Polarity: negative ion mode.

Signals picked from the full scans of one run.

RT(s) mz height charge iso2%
1594 701.794 1.2e4 2 -
1594 662.785 6.0e3 2 -
1594 474.247 5.2e3 1 -
1594 1358.593 5.1e3 1 -
1594 687.797 4.0e3 2 -
1594 536.179 3.5e3 - -
1594 428.241 3.3e3 - -
1594 621.794 2.6e3 2 -
1594 521.204 2.0e3 - -
1594 689.813 1.9e3 - -
1594 1321.657 1.8e3 1 -
1594 542.234 1.8e3 - -
1594 697.281 1.6e3 - -
1597 754.782 8.1e3 2 -
1597 567.210 6.7e3 1 -
1597 380.129 6.2e3 - -
1597 441.198 4.5e3 - -
1597 644.797 4.4e3 2 -
1597 565.194 4.0e3 1 -
1597 1280.574 3.8e3 1 -
1597 687.322 3.5e3 1 -
1597 333.901 2.7e3 - -
1597 773.217 2.6e3 - -
1597 819.353 1.6e3 - -
1597 635.197 1.5e3 - -
1599 593.210 4.6e3 1 -
1599 427.198 2.4e3 - -
1599 1319.658 2.2e3 - -
1599 867.299 1.7e3 - -
1602 478.061 2.2e3 - -
1604 711.253 6.1e3 1 -
1604 553.288 3.6e3 - -
1607 645.240 4.7e3 1 -
1607 751.217 3.2e3 1 65
1610 665.232 2.5e3 1 -
1610 1213.680 2.2e3 - -
1610 482.187 1.5e3 - -
1612 583.205 1.7e3 - -
1615 449.204 2.6e3 - -
1618 405.177 8.7e3 1 -
1618 1124.520 3.8e3 1 -
1618 1312.588 2.6e3 - -
1618 1110.542 2.0e3 - -
1618 473.165 1.7e3 - -
1618 565.158 1.7e3 - -
1620 471.188 3.4e3 1 -
1620 853.318 1.9e3 - -
1623 474.247 9.5e3 1 -
1623 462.912 6.9e3 - -
1623 648.211 2.4e3 - -
1623 542.235 2.1e3 - -
1626 464.909 3.5e3 - -
1626 377.182 3.0e3 - -
1626 678.178 2.4e3 1 -
1628 422.925 1.8e3 - -
1631 663.289 3.4e3 1 -
1634 579.106 5.0e3 1 63
1634 708.247 3.3e3 - -
1634 395.112 3.1e3 - -
1634 441.199 2.9e3 - -
1634 405.141 2.9e3 - -
1634 686.259 2.9e3 - -
1634 417.094 2.6e3 - -
1634 601.089 2.6e3 - -
1634 495.111 2.1e3 - -
1636 345.156 9.2e3 1 -
1636 427.123 6.3e3 1 -
1636 821.259 1.8e3 - -
1636 413.144 1.7e3 - -
1642 416.091 1.0e4 - -
1644 823.234 4.1e3 1 -
1647 1304.565 5.8e3 1 -
1647 766.781 4.2e3 2 -
1647 657.299 3.6e3 - -
1647 579.269 1.8e3 - -
1647 667.190 1.5e3 - -
1649 713.792 4.1e3 - -
1649 674.784 3.9e3 - -
1649 1268.590 3.6e3 - -
1649 1350.525 2.6e3 - -
1649 565.194 2.0e3 - -
1651 597.184 1.0e4 1 -
1651 219.966 2.8e3 - -
1651 595.226 1.7e3 - -
1653 1476.652 2.4e3 - -
1653 713.227 2.1e3 - -
1653 880.356 1.9e3 - -
1653 559.208 1.7e3 - -
1656 645.239 9.8e3 1 -
1656 751.216 7.2e3 1 62
1656 567.222 3.1e3 - -
1656 288.626 2.1e3 - -
1658 356.935 3.2e3 - -
1661 609.148 1.3e4 1 -
1661 855.335 9.8e3 1 14
1661 698.259 5.6e3 1 -
1661 655.154 4.5e3 - -
1661 871.329 3.1e3 1 -
1661 311.114 3.0e3 - -
1661 969.329 2.5e3 - -
